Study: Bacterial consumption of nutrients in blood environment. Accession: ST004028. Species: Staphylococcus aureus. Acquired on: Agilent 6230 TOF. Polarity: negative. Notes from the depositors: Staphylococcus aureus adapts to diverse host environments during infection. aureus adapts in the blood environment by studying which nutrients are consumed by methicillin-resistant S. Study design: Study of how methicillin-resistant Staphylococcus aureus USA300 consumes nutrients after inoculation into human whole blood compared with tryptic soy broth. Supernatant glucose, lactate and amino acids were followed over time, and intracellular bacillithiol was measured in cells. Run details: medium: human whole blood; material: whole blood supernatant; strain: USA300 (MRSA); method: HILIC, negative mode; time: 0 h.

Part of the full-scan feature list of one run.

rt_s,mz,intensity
300,134.884,2.1e5
300,292.935,1.8e5
300,217.008,9.7e4
300,237.952,6.3e4
302,701.190,5.7e4
302,711.219,4.4e4
304,287.049,1.5e5
304,195.025,9.8e4
305,265.066,4.9e4
306,132.029,2.4e6
306,246.021,9.4e4
306,425.178,6.9e4
306,88.040,6.6e4
307,301.066,1.2e5
310,355.135,1.4e5
310,191.019,1.2e5
310,328.117,1.0e5
310,406.134,7.1e4
310,214.032,6.4e4
310,231.022,4.9e4
311,439.194,1.4e5
312,146.045,4.6e6
312,209.041,5.4e5
312,315.081,3.0e5
312,293.102,2.5e5
312,337.063,1.1e5
312,245.971,9.9e4
312,102.055,9.4e4
312,506.098,6.7e4
312,458.220,5.7e4
313,260.038,3.9e5
313,472.237,5.2e4
313,521.260,4.6e4
314,292.146,1.2e5
314,433.229,6.7e4
314,279.095,4.7e4
315,259.129,9.7e5
315,280.111,1.2e5
315,473.215,7.2e4
315,294.126,6.3e4
315,275.088,6.1e4
315,525.248,5.3e4
315,552.270,4.8e4
315,378.191,4.3e4
316,245.113,6.0e5
316,132.867,2.5e5
316,265.130,1.4e5
316,253.096,1.2e5
316,366.178,1.0e5
316,349.171,1.0e5
316,373.125,9.2e4
316,324.146,9.1e4
316,136.862,8.8e4
316,359.107,8.5e4
316,223.084,8.0e4
316,267.120,7.6e4
316,603.271,5.9e4
316,393.189,5.8e4
316,250.103,5.1e4
316,239.086,4.8e4
316,368.169,4.4e4
316,346.150,4.4e4
316,523.233,4.4e4
316,323.154,4.3e4
317,343.148,3.2e5
317,400.169,2.8e5
317,331.112,2.7e5
317,134.864,2.6e5
317,301.100,2.5e5
317,444.197,9.6e4
317,317.097,9.5e4
317,287.085,8.0e4
317,497.226,7.9e4
317,440.200,7.9e4
317,329.132,7.4e4
318,118.050,6.4e5
318,229.154,5.2e5
318,330.201,2.1e5
318,425.270,1.8e5
318,327.136,9.9e4
318,216.033,9.6e4
318,459.316,9.2e4
318,375.219,8.9e4
318,318.164,8.4e4
318,306.165,8.0e4
318,391.215,6.6e4
318,251.105,6.3e4
318,403.252,6.1e4
319,217.118,8.7e5
319,187.108,6.2e5
319,231.133,6.0e5
319,383.229,4.3e5
319,286.176,3.5e5
319,201.123,3.4e5
319,203.102,3.2e5
319,560.276,2.6e5
319,104.034,2.3e5
319,173.092,2.0e5
319,459.228,1.4e5
319,326.206,1.3e5
319,254.025,1.2e5
319,215.138,9.7e4
319,244.129,9.6e4
319,340.222,9.6e4
319,189.088,7.0e4
319,145.059,5.0e4
319,258.144,4.9e4
319,397.242,4.8e4
319,300.190,4.6e4
319,556.317,4.5e4
319,314.142,4.4e4
320,226.043,1.7e5
320,186.037,1.5e5
320,172.021,1.2e5
320,213.123,8.5e4
320,323.084,6.8e4
320,255.093,6.7e4
320,240.009,6.5e4
320,353.094,5.3e4
321,248.039,5.6e5
321,134.046,3.2e5
321,180.051,2.1e5
321,112.040,4.7e4
322,180.971,3.6e5
326,132.922,6.0e4
329,588.896,1.5e5
329,316.946,1.3e5
333,452.921,1.3e5
334,656.883,1.3e5
334,792.858,9.2e4
335,384.933,1.7e5
335,724.870,1.1e5
335,996.820,4.5e4
336,860.845,6.8e4
336,928.833,5.3e4
388,723.500,1.5e5
388,791.488,8.2e4
390,520.908,1.6e5
414,672.857,5.2e4
414,740.845,4.8e4
415,604.870,5.5e4
417,723.500,1.2e5
419,536.882,5.4e4
420,791.488,6.0e4
433,468.895,5.1e4
469,400.907,5.3e4
471,332.920,5.8e4
507,699.476,6.1e4
537,348.894,4.5e4
544,280.907,5.9e4
548,364.868,4.8e4
552,949.668,4.9e4
553,128.958,3.6e5
556,301.000,1.0e5
561,212.920,5.8e4
563,196.945,1.4e5
563,302.998,4.9e4
573,233.097,6.0e4
601,505.331,1.2e5
604,506.334,4.4e4
607,460.329,5.3e4
610,459.325,1.4e5
616,573.318,1.0e5
619,321.081,5.0e4
625,100.967,5.3e4
626,98.971,8.5e4
629,144.976,2.7e5
635,279.108,2.2e5
635,233.097,1.1e5
635,296.099,4.9e4
636,347.096,5.6e5
639,337.076,4.9e4
649,264.933,1.2e5
653,364.086,7.1e4
660,302.099,7.6e4
661,378.102,5.1e4
663,218.934,9.2e4
664,330.077,1.1e5
665,216.933,1.2e5
667,126.986,6.5e4
675,302.100,8.6e4
677,134.864,6.3e4
678,180.972,6.4e5
680,132.867,5.8e4
683,102.956,7.2e4
683,316.946,4.4e4
691,306.010,4.5e4
699,154.061,1.0e6
699,290.036,5.8e5
699,222.048,4.0e5
699,268.054,3.0e5
699,331.112,2.3e5
699,239.039,1.5e5
699,308.133,1.0e5
699,309.130,9.4e4
703,309.078,9.7e4
703,199.069,4.5e4
705,267.056,1.8e5
705,216.058,4.6e4
705,322.148,4.3e4
706,119.035,4.6e5
706,299.169,1.2e5
708,281.072,7.5e5
708,307.150,1.3e5
708,213.084,1.2e5
708,297.045,4.3e4
709,173.103,2.2e5
709,287.096,6.1e4
709,341.190,5.5e4
714,313.184,2.9e5
714,230.074,2.4e5
714,241.091,1.6e5
714,282.075,8.0e4
715,212.964,2.1e5
715,145.097,1.0e5
715,272.951,5.2e4
715,291.202,4.8e4
716,204.967,6.6e4
716,154.975,4.8e4
718,248.960,1.0e6
718,233.028,6.6e5
718,270.955,6.4e4
718,254.960,5.9e4
719,142.981,3.9e5
719,140.985,1.4e5
719,208.972,9.7e4
720,210.968,5.9e5
720,80.975,3.7e5
720,311.167,4.2e4
721,61.989,5.5e5
721,132.867,6.9e4
722,197.962,3.5e5
722,129.975,1.5e5
722,146.967,1.2e5
722,134.865,7.4e4
722,132.952,4.5e4
723,982.989,1.4e5
723,170.943,6.4e4
726,162.838,9.4e4
727,160.841,1.1e5
728,170.864,1.5e5
733,288.935,9.8e4
735,158.978,1.4e5
736,170.832,3.8e5
736,174.827,1.5e5
737,168.835,2.6e5
744,180.861,2.7e5
744,304.912,1.4e5
744,136.871,1.1e5
744,134.873,1.0e5
744,434.870,5.7e4
745,178.863,2.3e5
745,184.856,7.3e4
745,188.892,4.6e4
754,174.955,4.2e5
756,206.967,8.2e4
757,178.974,6.5e4
758,152.977,9.7e4
758,232.951,6.9e4
761,180.972,5.7e5
764,154.973,4.5e5
767,230.955,3.7e5
767,214.960,3.0e5
767,128.973,8.3e4
767,282.936,7.9e4
768,264.942,2.2e5
768,204.956,1.7e5
768,188.960,1.4e5
768,256.948,7.7e4
768,240.954,5.4e4
770,266.939,7.7e4
774,280.937,1.1e5
775,290.941,5.7e4
777,160.841,4.9e4
781,238.943,7.1e4
783,298.936,5.5e4
783,274.947,5.3e4
784,222.951,6.7e4
960,96.960,1.2e5
